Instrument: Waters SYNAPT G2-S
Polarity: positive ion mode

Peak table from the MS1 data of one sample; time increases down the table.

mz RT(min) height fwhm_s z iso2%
167.9613 1.10 6.1e2 20 - -
126.9477 1.10 6.1e2 20 - -
269.5662 1.10 4.8e2 23 - -
155.9732 1.10 4.6e2 28 - -
210.9589 1.10 3.4e2 43 - -
116.9642 1.10 2.7e2 25 - -
315.9976 1.18 2.6e3 12 1 -
373.0543 1.18 2.4e3 12 - -
289.0405 1.18 2.2e3 23 - -
239.9819 1.18 1.6e3 17 - -
484.1144 1.18 1.5e3 28 - -
358.0082 1.18 1.5e3 13 - -
283.0240 1.18 1.4e3 23 - -
300.9967 1.18 1.0e3 12 - -
240.1080 1.18 9.8e2 13 - -
211.9442 1.18 9.6e2 17 - -
298.5695 1.18 8.4e2 28 - -
207.9803 1.18 7.6e2 17 - -
196.0839 1.18 5.8e2 25 - -
167.9741 1.18 5.7e2 32 - -
124.0394 1.18 5.1e2 25 - -
197.9604 1.18 4.6e2 60 - -
409.0834 1.18 4.4e2 23 - -
168.9918 1.18 3.3e2 17 - -
106.0286 1.24 2.1e3 28 - -
238.0932 1.24 6.2e2 25 - -
239.9746 1.24 5.0e2 32 - -
326.0527 1.24 4.7e2 20 - -
132.1019 1.32 1.6e3 16 - -
156.9808 1.32 1.4e3 16 - -
127.9559 1.32 3.3e2 48 - -
429.0677 1.32 2.8e2 32 - -
267.1354 1.32 2.6e2 40 - -
149.0189 1.38 1.9e3 33 - -
209.9269 1.38 1.6e3 35 - -
223.0684 1.38 1.1e3 20 - -
124.9913 1.38 1.0e3 15 - -
129.9710 1.38 9.9e2 12 - -
154.9661 1.38 9.8e2 20 - -
203.9709 1.38 8.2e2 28 - -
